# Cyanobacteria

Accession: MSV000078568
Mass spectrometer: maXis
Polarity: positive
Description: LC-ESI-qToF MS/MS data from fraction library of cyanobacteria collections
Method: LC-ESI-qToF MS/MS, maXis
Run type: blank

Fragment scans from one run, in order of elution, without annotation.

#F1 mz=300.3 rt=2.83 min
m/z & intensité \\
300.3 & 1000 \\
163.0 & 207 \\
283.2 & 161 \\
285.2 & 124 \\
298.3 & 107 \\
263.7 & 103 \\
225.5 & 96 \\
277.0 & 93 \\
226.1 & 91 \\
197.0 & 89 \\
237.4 & 84 \\
292.1 & 84 \\
220.9 & 82 \\
220.0 & 79 \\
102.0 & 77 \\
218.0 & 77 \\
241.5 & 77 \\
278.1 & 77 \\
241.0 & 75 \\
258.3 & 75 \\
165.0 & 74 \\
167.0 & 74 \\
223.9 & 74 \\
235.2 & 74 \\
239.0 & 74 \\
291.8 & 74 \\
140.1 & 72 \\
222.0 & 72 \\

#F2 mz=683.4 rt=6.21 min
m/z & intensité \\
683.4 & 1000 \\
320.2 & 44 \\
549.8 & 37 \\
171.1 & 37 \\
342.2 & 37 \\
458.9 & 37 \\
255.2 & 35 \\
558.3 & 35 \\
433.0 & 34 \\
564.1 & 33 \\
480.0 & 33 \\
258.9 & 32 \\
361.2 & 32 \\
679.5 & 32 \\
311.5 & 30 \\
526.7 & 30 \\
588.0 & 30 \\
600.7 & 30 \\
681.5 & 30 \\
288.9 & 29 \\
379.2 & 29 \\
443.3 & 29 \\
578.1 & 29 \\
599.3 & 29 \\
613.3 & 28 \\
155.1 & 27 \\
372.2 & 27 \\
448.8 & 27 \\

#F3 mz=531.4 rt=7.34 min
m/z & intensité \\
531.4 & 1000 \\
361.6 & 120 \\
262.9 & 115 \\
344.0 & 115 \\
226.9 & 101 \\
350.9 & 101 \\
362.4 & 97 \\
489.8 & 97 \\
214.9 & 90 \\
228.0 & 90 \\
412.0 & 90 \\
529.7 & 90 \\
235.2 & 87 \\
244.9 & 83 \\
408.9 & 83 \\
471.8 & 83 \\

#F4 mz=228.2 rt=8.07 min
m/z & intensité \\
228.2 & 1000 \\
187.0 & 175 \\
158.1 & 63 \\
165.6 & 63 \\
228.1 & 59 \\
194.1 & 58 \\
174.1 & 57 \\
76.8 & 55 \\
128.9 & 53 \\
195.1 & 53 \\
215.9 & 50 \\
131.0 & 49 \\
194.6 & 49 \\
141.0 & 48 \\
162.0 & 48 \\
101.5 & 47 \\
200.1 & 47 \\
213.2 & 47 \\
128.1 & 45 \\
146.0 & 45 \\
184.0 & 45 \\
87.0 & 42 \\
186.5 & 42 \\
228.3 & 42 \\
105.9 & 41 \\
137.1 & 41 \\
178.8 & 41 \\
101.0 & 40 \\

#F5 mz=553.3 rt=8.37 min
m/z & intensité \\
553.3 & 1000 \\
551.4 & 299 \\
528.8 & 119 \\
232.1 & 95 \\
504.9 & 88 \\
392.8 & 83 \\
379.9 & 81 \\
288.9 & 79 \\
215.0 & 75 \\
375.9 & 75 \\
464.2 & 73 \\
488.8 & 73 \\
496.7 & 72 \\
509.8 & 72 \\
447.2 & 70 \\
298.2 & 68 \\
319.2 & 68 \\
247.3 & 64 \\
454.8 & 64 \\
551.6 & 64 \\

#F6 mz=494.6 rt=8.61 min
m/z & intensité \\
494.6 & 1000 \\
226.9 & 126 \\
220.9 & 64 \\
397.8 & 60 \\
492.8 & 57 \\
270.3 & 55 \\
381.2 & 51 \\
463.3 & 51 \\
355.9 & 50 \\
266.9 & 47 \\
492.5 & 47 \\
424.9 & 46 \\
454.3 & 46 \\
248.2 & 45 \\
462.0 & 45 \\
433.0 & 44 \\
494.6 & 43 \\
288.9 & 34 \\

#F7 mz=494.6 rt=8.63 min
m/z & intensité \\
494.6 & 1000 \\
288.9 & 122 \\
362.9 & 67 \\
289.9 & 50 \\
270.0 & 49 \\
126.5 & 47 \\
494.3 & 47 \\
257.3 & 46 \\
437.2 & 46 \\
455.3 & 46 \\
133.1 & 44 \\
368.8 & 44 \\
235.1 & 43 \\
212.9 & 40 \\
294.9 & 40 \\
425.2 & 40 \\
491.8 & 40 \\
314.3 & 39 \\
464.5 & 39 \\
172.1 & 38 \\
451.3 & 37 \\
270.3 & 36 \\
492.4 & 36 \\
492.5 & 36 \\
494.5 & 36 \\
494.7 & 36 \\
350.9 & 35 \\
356.9 & 34 \\

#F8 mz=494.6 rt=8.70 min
m/z & intensité \\
494.6 & 1000 \\
226.9 & 106 \\
288.9 & 78 \\
362.9 & 72 \\
339.3 & 55 \\
437.2 & 51 \\
235.9 & 50 \\
418.9 & 50 \\
320.2 & 48 \\
448.7 & 47 \\
369.1 & 46 \\
318.8 & 43 \\
335.0 & 43 \\
356.9 & 42 \\
381.3 & 42 \\
428.9 & 42 \\
474.3 & 42 \\
321.1 & 41 \\
384.2 & 41 \\
423.3 & 41 \\
472.3 & 41 \\
276.2 & 40 \\
380.3 & 40 \\
429.2 & 39 \\
213.2 & 37 \\
140.1 & 36 \\

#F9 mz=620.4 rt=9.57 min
m/z & intensité \\
620.4 & 1000 \\
618.5 & 123 \\
544.7 & 112 \\
159.0 & 106 \\
402.3 & 106 \\
617.9 & 96 \\
379.3 & 94 \\
618.3 & 94 \\
226.9 & 89 \\
321.2 & 87 \\
617.7 & 87 \\
264.3 & 83 \\
380.3 & 83 \\
262.3 & 81 \\
450.3 & 81 \\
618.4 & 81 \\
493.2 & 79 \\
552.9 & 79 \\
232.1 & 77 \\
481.2 & 75 \\
282.9 & 73 \\
337.1 & 73 \\
355.1 & 73 \\
617.4 & 67 \\
617.3 & 54 \\
620.5 & 52 \\

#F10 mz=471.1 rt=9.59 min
m/z & intensité \\
471.1 & 1000 \\
116.1 & 126 \\
471.3 & 115 \\
172.1 & 103 \\
469.3 & 100 \\
128.1 & 79 \\
427.3 & 79 \\
201.1 & 73 \\
198.0 & 71 \\
301.4 & 71 \\
468.3 & 71 \\
184.9 & 70 \\
242.9 & 70 \\
200.9 & 68 \\
224.3 & 63 \\
373.7 & 63 \\
89.3 & 62 \\
208.4 & 62 \\
438.5 & 62 \\
471.2 & 62 \\
227.0 & 60 \\
332.8 & 60 \\
468.5 & 60 \\
344.2 & 58 \\
269.0 & 57 \\
394.4 & 57 \\
467.4 & 57 \\
469.5 & 55 \\

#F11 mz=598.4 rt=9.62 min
m/z & intensité \\
598.4 & 1000 \\
595.4 & 675 \\
598.5 & 194 \\
362.9 & 183 \\
188.1 & 134 \\
580.8 & 131 \\
472.3 & 125 \\
595.7 & 116 \\
562.2 & 114 \\
385.8 & 111 \\
498.9 & 111 \\
560.2 & 111 \\
595.9 & 105 \\
415.8 & 98 \\
595.8 & 98 \\
330.9 & 96 \\
461.8 & 96 \\
496.2 & 96 \\
588.4 & 96 \\
144.1 & 94 \\
550.4 & 91 \\
591.5 & 91 \\
595.3 & 91 \\
348.8 & 89 \\
596.4 & 89 \\
327.9 & 87 \\
557.7 & 87 \\
558.2 & 87 \\

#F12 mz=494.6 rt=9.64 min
m/z & intensité \\
494.6 & 1000 \\
227.0 & 58 \\
362.9 & 51 \\
176.0 & 29 \\
242.3 & 28 \\
158.1 & 27 \\
492.3 & 26 \\
430.9 & 25 \\
460.8 & 24 \\
247.6 & 24 \\
492.5 & 23 \\
244.1 & 23 \\
288.9 & 22 \\
378.9 & 22 \\
429.2 & 22 \\
293.0 & 21 \\
357.0 & 21 \\
463.3 & 21 \\
356.9 & 20 \\
357.2 & 19 \\
453.8 & 19 \\
242.3 & 19 \\
451.1 & 19 \\
492.3 & 19 \\
242.3 & 18 \\

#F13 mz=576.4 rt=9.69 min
m/z & intensité \\
576.4 & 1000 \\
574.4 & 250 \\
573.9 & 144 \\
306.9 & 128 \\
226.9 & 106 \\
326.3 & 97 \\
565.4 & 89 \\
574.0 & 89 \\
576.5 & 83 \\
447.7 & 77 \\
552.1 & 77 \\
230.6 & 76 \\
573.9 & 74 \\
439.2 & 71 \\
442.9 & 67 \\
301.2 & 65 \\
437.4 & 64 \\
537.0 & 62 \\
571.5 & 62 \\
573.4 & 62 \\
288.9 & 58 \\
482.8 & 58 \\
507.1 & 58 \\
507.8 & 58 \\
540.3 & 57 \\
289.0 & 55 \\
356.9 & 54 \\
444.9 & 54 \\

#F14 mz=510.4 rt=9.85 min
m/z & intensité \\
510.3 & 1000 \\
508.6 & 610 \\
510.6 & 140 \\
508.3 & 127 \\
507.8 & 101 \\
507.3 & 98 \\
325.8 & 86 \\
510.3 & 86 \\
465.1 & 83 \\
276.1 & 82 \\
306.9 & 74 \\
178.1 & 72 \\
499.9 & 72 \\
329.7 & 69 \\
440.7 & 69 \\
451.8 & 69 \\
510.7 & 67 \\
508.3 & 66 \\
256.3 & 63 \\
441.3 & 63 \\
450.8 & 63 \\
287.2 & 61 \\
412.1 & 61 \\
235.2 & 60 \\
306.9 & 60 \\
496.7 & 60 \\
373.7 & 58 \\
398.2 & 58 \\

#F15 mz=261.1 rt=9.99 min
m/z & intensité \\
261.1 & 1000 \\
80.8 & 77 \\
85.6 & 70 \\
259.1 & 68 \\
169.0 & 65 \\
70.0 & 62 \\
198.9 & 62 \\
137.1 & 57 \\
247.5 & 56 \\
160.8 & 53 \\
163.9 & 53 \\
213.0 & 53 \\
258.3 & 47 \\

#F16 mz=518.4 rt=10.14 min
m/z & intensité \\
473.3 & 1000 \\
474.3 & 467 \\
479.3 & 432 \\
417.3 & 332 \\
305.1 & 327 \\
474.5 & 319 \\
361.2 & 301 \\
518.4 & 280 \\
452.4 & 249 \\
518.5 & 240 \\
473.4 & 214 \\
313.3 & 192 \\
472.3 & 192 \\
516.6 & 192 \\
184.9 & 188 \\
417.2 & 188 \\
159.0 & 183 \\
451.4 & 183 \\
515.3 & 183 \\
221.1 & 179 \\
249.1 & 179 \\
270.3 & 179 \\
243.9 & 166 \\
306.1 & 166 \\
362.2 & 166 \\
306.1 & 162 \\
384.2 & 157 \\
453.2 & 157 \\

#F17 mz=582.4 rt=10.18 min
m/z & intensité \\
582.4 & 1000 \\
226.9 & 122 \\
418.9 & 58 \\
101.1 & 55 \\
209.0 & 55 \\
214.2 & 49 \\
344.3 & 48 \\
580.4 & 48 \\
580.5 & 48 \\
264.3 & 47 \\
363.0 & 47 \\
526.8 & 46 \\
571.4 & 45 \\
543.2 & 44 \\
552.3 & 44 \\
580.6 & 44 \\
108.0 & 42 \\
282.3 & 42 \\
515.9 & 42 \\
181.0 & 41 \\
430.9 & 41 \\
535.9 & 41 \\
582.5 & 41 \\
211.1 & 40 \\
311.9 & 40 \\
320.9 & 40 \\
448.9 & 40 \\
482.5 & 40 \\

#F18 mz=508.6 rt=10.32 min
m/z & intensité \\
508.6 & 1000 \\
306.9 & 89 \\
508.3 & 81 \\
505.3 & 57 \\
226.9 & 53 \\
359.1 & 50 \\
466.2 & 48 \\
245.4 & 47 \\
464.6 & 46 \\
246.1 & 44 \\
184.9 & 43 \\
506.3 & 43 \\
232.1 & 41 \\
490.2 & 41 \\
307.9 & 40 \\
165.0 & 39 \\
371.2 & 39 \\
463.1 & 39 \\
505.1 & 39 \\
199.0 & 38 \\
440.2 & 38 \\
355.2 & 37 \\
423.5 & 36 \\
466.1 & 36 \\
250.0 & 35 \\
386.2 & 35 \\
253.1 & 34 \\
141.0 & 34 \\

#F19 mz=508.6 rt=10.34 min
m/z & intensité \\
508.6 & 1000 \\
508.3 & 159 \\
227.0 & 74 \\
232.6 & 53 \\
188.1 & 52 \\
358.8 & 51 \\
427.3 & 51 \\
372.8 & 50 \\
371.2 & 47 \\
430.3 & 47 \\
508.5 & 47 \\
210.1 & 46 \\
268.2 & 46 \\
57.9 & 45 \\
440.8 & 43 \\
308.9 & 42 \\
437.2 & 42 \\
447.0 & 42 \\
90.9 & 41 \\
453.8 & 41 \\
501.6 & 41 \\
506.6 & 41 \\
508.3 & 41 \\
202.1 & 39 \\
373.2 & 39 \\
269.0 & 38 \\
506.6 & 38 \\
295.2 & 37 \\

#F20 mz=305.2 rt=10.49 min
m/z & intensité \\
305.2 & 1000 \\
303.1 & 133 \\
143.5 & 127 \\
287.2 & 112 \\
174.9 & 89 \\
302.5 & 89 \\
305.2 & 85 \\
305.1 & 83 \\
172.1 & 76 \\
138.9 & 74 \\
151.6 & 72 \\
213.9 & 66 \\
303.1 & 66 \\
303.1 & 57 \\
305.3 & 51 \\

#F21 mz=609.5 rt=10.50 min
m/z & intensité \\
227.0 & 1000 \\
609.4 & 517 \\
606.4 & 435 \\
243.9 & 421 \\
201.0 & 365 \\
164.9 & 359 \\
374.8 & 359 \\
442.9 & 352 \\
214.1 & 345 \\
209.5 & 338 \\
337.0 & 338 \\
355.4 & 338 \\
472.8 & 338 \\
609.6 & 338 \\
159.0 & 331 \\
282.3 & 317 \\
475.3 & 310 \\
306.9 & 303 \\
405.8 & 290 \\
499.6 & 290 \\
409.9 & 283 \\
320.9 & 276 \\
540.8 & 276 \\
607.4 & 276 \\
413.3 & 269 \\
426.9 & 269 \\
440.1 & 269 \\
548.5 & 269 \\

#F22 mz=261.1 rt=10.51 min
m/z & intensité \\
261.1 & 1000 \\
259.3 & 143 \\
187.1 & 65 \\
217.3 & 63 \\
107.9 & 61 \\
181.0 & 55 \\
188.1 & 54 \\
189.0 & 51 \\
160.8 & 47 \\
261.0 & 47 \\
259.1 & 46 \\

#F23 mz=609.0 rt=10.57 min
m/z & intensité \\
608.7 & 1000 \\
370.2 & 897 \\
606.4 & 897 \\
362.9 & 804 \\
605.4 & 763 \\
469.9 & 711 \\
201.0 & 680 \\
320.9 & 577 \\
371.2 & 567 \\
336.9 & 526 \\
577.9 & 526 \\
571.0 & 516 \\
606.9 & 516 \\
441.3 & 485 \\
127.0 & 474 \\
472.3 & 454 \\
605.6 & 454 \\
201.0 & 443 \\
282.3 & 443 \\
170.8 & 433 \\
536.4 & 433 \\
159.0 & 423 \\
227.0 & 423 \\
252.9 & 423 \\
266.0 & 423 \\
608.9 & 423 \\
308.1 & 412 \\
456.8 & 412 \\

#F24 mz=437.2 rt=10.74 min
m/z & intensité \\
437.2 & 1000 \\
371.1 & 292 \\
320.9 & 286 \\
252.9 & 234 \\
185.9 & 204 \\
321.9 & 193 \\
142.2 & 180 \\
435.2 & 161 \\
257.8 & 142 \\
313.3 & 139 \\
352.8 & 136 \\
184.9 & 134 \\
435.7 & 134 \\
223.9 & 123 \\
159.0 & 120 \\
227.0 & 120 \\
371.0 & 120 \\
130.0 & 117 \\
270.3 & 117 \\
372.2 & 117 \\
86.2 & 114 \\
406.2 & 114 \\
435.1 & 114 \\
435.4 & 114 \\
256.7 & 112 \\
325.5 & 109 \\
399.2 & 109 \\
310.3 & 106 \\

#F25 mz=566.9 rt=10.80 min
m/z & intensité \\
227.0 & 1000 \\
362.9 & 472 \\
294.9 & 202 \\
430.9 & 179 \\
159.0 & 166 \\
363.9 & 142 \\
431.9 & 121 \\
565.4 & 116 \\
267.0 & 114 \\
295.9 & 101 \\
284.3 & 93 \\
294.9 & 91 \\
366.9 & 91 \\
565.3 & 88 \\
326.3 & 86 \\
320.9 & 84 \\
522.6 & 82 \\
228.9 & 80 \\
312.3 & 80 \\
426.2 & 80 \\
310.3 & 78 \\
452.9 & 78 \\
463.8 & 76 \\
521.2 & 76 \\
294.9 & 75 \\
305.2 & 71 \\
494.6 & 69 \\
160.0 & 67 \\

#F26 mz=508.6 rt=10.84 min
m/z & intensité \\
508.6 & 1000 \\
441.3 & 109 \\
508.3 & 62 \\
226.9 & 53 \\
453.8 & 53 \\
306.9 & 47 \\
156.3 & 38 \\
508.7 & 38 \\
302.8 & 36 \\
331.2 & 35 \\
161.0 & 34 \\
384.6 & 34 \\
442.3 & 34 \\
499.3 & 32 \\
505.3 & 32 \\
166.1 & 32 \\
261.1 & 32 \\
372.1 & 32 \\
373.2 & 32 \\
377.3 & 32 \\
406.1 & 32 \\
437.2 & 32 \\
373.1 & 31 \\
307.2 & 30 \\
370.9 & 30 \\
450.8 & 29 \\
184.9 & 29 \\
312.1 & 29 \\

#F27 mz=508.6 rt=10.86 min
m/z & intensité \\
508.6 & 1000 \\
441.3 & 138 \\
227.0 & 118 \\
508.3 & 82 \\
506.6 & 79 \\
508.3 & 77 \\
371.2 & 73 \\
505.3 & 62 \\
276.7 & 54 \\
300.3 & 54 \\
439.2 & 54 \\
237.0 & 52 \\
289.1 & 51 \\
439.2 & 51 \\
465.2 & 49 \\
461.2 & 48 \\
239.1 & 47 \\
306.9 & 47 \\
338.2 & 47 \\
506.3 & 45 \\
331.2 & 44 \\
508.7 & 43 \\
240.3 & 41 \\
256.3 & 41 \\
124.4 & 39 \\
256.3 & 39 \\
318.8 & 39 \\
320.8 & 39 \\

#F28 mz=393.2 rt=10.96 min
m/z & intensité \\
393.2 & 1000 \\
226.9 & 206 \\
159.0 & 185 \\
393.3 & 137 \\
391.2 & 111 \\
391.3 & 92 \\
152.1 & 90 \\
368.4 & 78 \\
195.1 & 73 \\
189.1 & 69 \\
350.8 & 68 \\
348.6 & 66 \\
184.9 & 57 \\

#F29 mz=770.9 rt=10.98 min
m/z & intensité \\
226.9 & 1000 \\
430.9 & 304 \\
362.9 & 178 \\
498.9 & 167 \\
159.0 & 157 \\
566.9 & 152 \\
634.9 & 130 \\
702.9 & 125 \\
591.2 & 91 \\
91.0 & 83 \\
635.4 & 83 \\
472.8 & 82 \\
187.1 & 77 \\
184.9 & 74 \\
243.9 & 74 \\
201.0 & 72 \\
176.1 & 70 \\
205.0 & 69 \\
422.8 & 69 \\
439.2 & 69 \\
419.1 & 67 \\
640.4 & 66 \\
567.9 & 64 \\
299.1 & 62 \\
363.9 & 62 \\
364.9 & 62 \\
108.1 & 61 \\
243.0 & 61 \\

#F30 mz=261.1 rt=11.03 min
m/z & intensité \\
261.1 & 1000 \\
261.0 & 112 \\
259.1 & 106 \\
101.9 & 80 \\
261.1 & 57 \\
189.0 & 53 \\
242.1 & 52 \\
74.5 & 50 \\
258.3 & 50 \\
118.0 & 48 \\
120.1 & 48 \\
259.3 & 48 \\
183.3 & 47 \\
259.2 & 39 \\

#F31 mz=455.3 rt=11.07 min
m/z & intensité \\
455.3 & 1000 \\
453.3 & 66 \\
184.9 & 64 \\
216.9 & 51 \\
320.9 & 50 \\
453.2 & 50 \\
286.1 & 48 \\
115.9 & 43 \\
159.0 & 42 \\
284.9 & 42 \\
353.2 & 42 \\
415.0 & 42 \\
452.5 & 41 \\
374.1 & 40 \\
409.4 & 40 \\
419.2 & 40 \\
368.7 & 39 \\
381.3 & 39 \\
455.0 & 38 \\
321.2 & 37 \\
413.3 & 37 \\
227.0 & 35 \\
447.5 & 35 \\
289.1 & 34 \\
385.2 & 34 \\
388.9 & 34 \\
371.2 & 33 \\
452.3 & 33 \\

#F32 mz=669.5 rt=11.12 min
m/z & intensité \\
669.5 & 1000 \\
227.0 & 176 \\
159.0 & 171 \\
362.9 & 165 \\
667.4 & 153 \\
311.3 & 138 \\
294.9 & 95 \\
373.2 & 81 \\
430.9 & 74 \\
532.3 & 74 \\
139.2 & 73 \\
266.4 & 69 \\
400.9 & 69 \\
636.6 & 66 \\
268.9 & 65 \\
667.0 & 65 \\
669.6 & 65 \\
394.3 & 62 \\
447.4 & 62 \\
357.2 & 61 \\
349.8 & 59 \\
667.5 & 59 \\
343.0 & 58 \\
666.4 & 58 \\
283.1 & 56 \\
498.9 & 56 \\
566.9 & 56 \\
228.0 & 55 \\

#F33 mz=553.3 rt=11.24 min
m/z & intensité \\
497.3 & 1000 \\
498.3 & 352 \\
551.4 & 251 \\
550.6 & 111 \\
553.4 & 92 \\
551.6 & 83 \\
499.3 & 55 \\
441.2 & 53 \\
493.5 & 40 \\
442.2 & 35 \\
548.7 & 35 \\
553.3 & 33 \\
216.9 & 30 \\
268.3 & 30 \\
452.5 & 30 \\
551.0 & 28 \\
300.3 & 28 \\
271.0 & 26 \\
286.1 & 26 \\
455.3 & 26 \\
456.3 & 26 \\
473.0 & 26 \\
228.0 & 25 \\
282.3 & 25 \\
553.4 & 25 \\
123.1 & 24 \\
229.0 & 24 \\
284.9 & 24 \\

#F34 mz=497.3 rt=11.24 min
m/z & intensité \\
494.6 & 1000 \\
227.0 & 751 \\
495.6 & 635 \\
362.9 & 293 \\
159.0 & 279 \\
294.9 & 106 \\
455.3 & 101 \\
495.3 & 97 \\
228.0 & 95 \\
497.3 & 87 \\
478.5 & 86 \\
497.5 & 75 \\
229.0 & 73 \\
271.3 & 72 \\
495.7 & 72 \\
144.6 & 69 \\
477.5 & 69 \\
182.9 & 68 \\
297.2 & 68 \\
91.0 & 66 \\
495.2 & 62 \\
244.9 & 61 \\
456.3 & 61 \\
342.4 & 59 \\
395.2 & 59 \\
489.1 & 59 \\
495.3 & 59 \\
329.2 & 58 \\

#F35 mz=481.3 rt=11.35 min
m/z & intensité \\
481.3 & 1000 \\
441.3 & 191 \\
422.2 & 136 \\
481.5 & 129 \\
181.1 & 124 \\
214.2 & 122 \\
135.4 & 120 \\
116.1 & 115 \\
289.2 & 115 \\
170.1 & 113 \\
254.3 & 113 \\
479.3 & 108 \\
418.8 & 106 \\
478.3 & 106 \\
227.3 & 104 \\
301.2 & 104 \\
212.2 & 101 \\
439.1 & 99 \\
411.2 & 97 \\
223.8 & 94 \\
232.0 & 94 \\
464.5 & 92 \\
258.3 & 90 \\
381.3 & 90 \\
422.9 & 90 \\
284.3 & 88 \\
481.4 & 85 \\
195.1 & 83 \\

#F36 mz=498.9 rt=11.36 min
m/z & intensité \\
227.0 & 1000 \\
496.5 & 224 \\
362.9 & 213 \\
495.6 & 156 \\
159.0 & 123 \\
495.8 & 104 \\
497.3 & 96 \\
228.0 & 91 \\
455.3 & 78 \\
160.2 & 73 \\
498.6 & 67 \\
294.9 & 66 \\
362.7 & 66 \\
496.8 & 66 \\
498.8 & 63 \\
255.3 & 61 \\
296.3 & 57 \\
495.3 & 57 \\
186.1 & 56 \\
496.3 & 56 \\
282.3 & 55 \\
368.1 & 55 \\
142.5 & 54 \\
63.0 & 51 \\
332.9 & 51 \\
298.0 & 50 \\
497.2 & 50 \\
499.2 & 50 \\

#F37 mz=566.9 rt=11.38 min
m/z & intensité \\
227.0 & 1000 \\
362.9 & 891 \\
430.9 & 601 \\
159.0 & 455 \\
294.9 & 278 \\
566.6 & 177 \\
431.9 & 121 \\
363.9 & 116 \\
311.9 & 108 \\
266.0 & 104 \\
565.4 & 98 \\
373.1 & 96 \\
498.9 & 93 \\
130.0 & 88 \\
79.1 & 81 \\
294.7 & 81 \\
326.3 & 81 \\
364.9 & 81 \\
461.3 & 81 \\
533.3 & 81 \\
54.1 & 79 \\
293.0 & 79 \\
499.3 & 79 \\
533.8 & 78 \\
564.4 & 78 \\
566.6 & 78 \\
135.0 & 76 \\
298.9 & 75 \\

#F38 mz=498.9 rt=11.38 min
m/z & intensité \\
227.0 & 1000 \\
362.9 & 428 \\
159.0 & 289 \\
496.5 & 282 \\
495.6 & 194 \\
455.3 & 139 \\
456.3 & 134 \\
227.0 & 105 \\
497.2 & 102 \\
184.9 & 95 \\
389.2 & 95 \\
461.0 & 95 \\
157.1 & 90 \\
266.1 & 76 \\
198.0 & 75 \\
364.9 & 75 \\
496.3 & 73 \\
497.4 & 73 \\
109.8 & 70 \\
240.3 & 70 \\
258.3 & 70 \\
294.9 & 70 \\
252.9 & 68 \\
433.3 & 68 \\
497.3 & 68 \\
260.1 & 66 \\
319.1 & 66 \\
348.3 & 66 \\

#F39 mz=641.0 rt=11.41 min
m/z & intensité \\
639.4 & 1000 \\
640.9 & 348 \\
226.9 & 127 \\
283.2 & 100 \\
294.9 & 97 \\
374.2 & 97 \\
435.1 & 95 \\
388.0 & 89 \\
560.9 & 89 \\
463.1 & 87 \\
293.9 & 83 \\
507.1 & 83 \\
539.2 & 83 \\
362.9 & 81 \\
371.2 & 81 \\
641.2 & 81 \\
235.1 & 80 \\
282.9 & 78 \\
445.3 & 76 \\
627.2 & 76 \\
638.6 & 76 \\
343.1 & 72 \\
505.8 & 72 \\
640.6 & 72 \\
297.0 & 70 \\
315.2 & 70 \\
474.8 & 70 \\
545.6 & 70 \\

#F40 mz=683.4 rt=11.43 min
m/z & intensité \\
683.4 & 1000 \\
227.0 & 187 \\
159.0 & 124 \\
613.3 & 122 \\
208.2 & 101 \\
409.1 & 98 \\
254.9 & 96 \\
409.0 & 96 \\
447.9 & 92 \\
130.0 & 86 \\
308.9 & 86 \\
452.5 & 86 \\
679.4 & 86 \\
227.0 & 76 \\
235.1 & 76 \\
362.9 & 76 \\
420.9 & 76 \\
319.2 & 75 \\
569.4 & 75 \\
614.4 & 75 \\
364.9 & 73 \\
430.9 & 73 \\
509.6 & 73 \\
133.1 & 71 \\
378.9 & 71 \\
533.3 & 71 \\
566.8 & 71 \\
277.9 & 69 \\

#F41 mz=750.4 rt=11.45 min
m/z & intensité \\
709.4 & 1000 \\
711.4 & 583 \\
710.4 & 583 \\
712.4 & 232 \\
713.4 & 101 \\
693.3 & 56 \\
227.0 & 37 \\
746.8 & 36 \\
750.4 & 27 \\
159.0 & 21 \\

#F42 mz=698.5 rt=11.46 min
m/z & intensité \\
698.5 & 1000 \\
430.9 & 522 \\
227.0 & 464 \\
566.9 & 348 \\
634.9 & 168 \\
159.0 & 156 \\
362.9 & 142 \\
696.7 & 134 \\
695.4 & 128 \\
698.7 & 126 \\
223.6 & 120 \\
562.4 & 110 \\
126.6 & 108 \\
294.9 & 108 \\
686.0 & 108 \\
262.7 & 106 \\
324.9 & 106 \\
666.0 & 106 \\
158.9 & 96 \\
696.8 & 94 \\
498.9 & 92 \\
688.5 & 92 \\
561.0 & 90 \\
272.1 & 88 \\
664.4 & 88 \\
356.9 & 86 \\
695.6 & 86 \\
401.2 & 84 \\

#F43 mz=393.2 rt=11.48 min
m/z & intensité \\
393.2 & 1000 \\
227.0 & 133 \\
159.0 & 123 \\
189.0 & 111 \\
393.3 & 106 \\
235.1 & 96 \\
79.9 & 82 \\
258.9 & 75 \\
285.8 & 75 \\
346.8 & 75 \\
259.1 & 73 \\
172.9 & 72 \\
327.2 & 72 \\
134.1 & 68 \\
393.3 & 68 \\
168.0 & 67 \\
349.3 & 67 \\
282.1 & 65 \\
291.1 & 63 \\
322.9 & 63 \\
391.3 & 63 \\
393.1 & 63 \\
243.1 & 60 \\

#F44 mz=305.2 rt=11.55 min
m/z & intensité \\
305.2 & 1000 \\
305.2 & 188 \\
303.1 & 95 \\
303.1 & 87 \\
236.9 & 57 \\
305.2 & 57 \\
205.3 & 52 \\
263.1 & 49 \\

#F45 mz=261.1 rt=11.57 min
m/z & intensité \\
261.1 & 1000 \\
258.3 & 112 \\
259.2 & 76 \\
174.8 & 62 \\
217.1 & 60 \\

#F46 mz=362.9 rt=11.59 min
m/z & intensité \\
227.0 & 1000 \\
159.0 & 488 \\
362.7 & 193 \\
361.1 & 174 \\
363.2 & 112 \\
361.2 & 92 \\
228.0 & 88 \\
263.1 & 82 \\
361.2 & 79 \\
363.2 & 68 \\
261.1 & 67 \\
360.1 & 67 \\
160.0 & 66 \\
184.9 & 62 \\
361.3 & 61 \\
198.0 & 59 \\
325.0 & 59 \\
161.0 & 58 \\
247.1 & 58 \\
91.0 & 57 \\
73.0 & 53 \\
361.1 & 53 \\
266.2 & 52 \\
121.0 & 49 \\
141.0 & 49 \\
231.1 & 49 \\
317.4 & 48 \\
83.6 & 47 \\

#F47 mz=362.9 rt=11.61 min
m/z & intensité \\
227.0 & 1000 \\
159.0 & 792 \\
362.7 & 211 \\
363.2 & 187 \\
361.2 & 153 \\
361.2 & 100 \\
305.2 & 93 \\
91.0 & 92 \\
217.4 & 86 \\
359.7 & 85 \\
137.3 & 74 \\
252.0 & 74 \\
45.2 & 72 \\
68.4 & 69 \\
360.2 & 67 \\
160.0 & 63 \\
362.9 & 63 \\
323.0 & 62 \\
363.2 & 48 \\

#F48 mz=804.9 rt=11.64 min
m/z & intensité \\
227.0 & 1000 \\
498.9 & 317 \\
362.9 & 217 \\
430.9 & 215 \\
634.9 & 144 \\
243.2 & 96 \\
305.2 & 94 \\
409.3 & 91 \\
704.9 & 91 \\
791.5 & 91 \\
552.5 & 87 \\
383.4 & 83 \\
159.0 & 81 \\
191.1 & 81 \\
805.2 & 81 \\
134.1 & 79 \\
428.9 & 79 \\
434.0 & 77 \\
566.5 & 77 \\
566.9 & 77 \\
568.4 & 77 \\
593.8 & 77 \\
739.4 & 77 \\
535.1 & 75 \\
800.6 & 75 \\
252.9 & 73 \\
472.9 & 73 \\
537.0 & 73 \\

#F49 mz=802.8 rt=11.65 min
m/z & intensité \\
227.0 & 1000 \\
430.9 & 531 \\
159.0 & 261 \\
362.9 & 251 \\
498.9 & 195 \\
229.0 & 191 \\
634.9 & 113 \\
693.6 & 113 \\
92.1 & 103 \\
702.9 & 101 \\
363.9 & 92 \\
799.5 & 88 \\
692.8 & 86 \\
700.9 & 86 \\
141.1 & 84 \\
800.6 & 84 \\
802.7 & 84 \\
498.9 & 83 \\
243.9 & 81 \\
492.1 & 81 \\
603.5 & 81 \\
634.9 & 77 \\
636.4 & 77 \\
706.4 & 77 \\
533.8 & 75 \\
537.6 & 75 \\
294.9 & 73 \\
566.9 & 73 \\

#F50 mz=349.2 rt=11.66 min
m/z & intensité \\
349.2 & 1000 \\
347.1 & 83 \\
349.1 & 80 \\
343.5 & 64 \\
189.5 & 59 \\
347.3 & 54 \\

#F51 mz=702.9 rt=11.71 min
m/z & intensité \\
227.0 & 1000 \\
159.0 & 715 \\
430.9 & 559 \\
362.9 & 444 \\
345.2 & 233 \\
699.5 & 226 \\
361.1 & 220 \\
289.1 & 215 \\
498.9 & 207 \\
401.2 & 179 \\
566.9 & 167 \\
700.0 & 165 \\
294.9 & 163 \\
346.2 & 163 \\
634.9 & 146 \\
130.0 & 141 \\
147.1 & 118 \\
432.9 & 118 \\
118.5 & 104 \\
305.1 & 104 \\
345.2 & 104 \\
431.0 & 104 \\
157.0 & 102 \\
148.1 & 99 \\
186.3 & 90 \\
192.1 & 89 \\
670.0 & 89 \\
293.0 & 83 \\
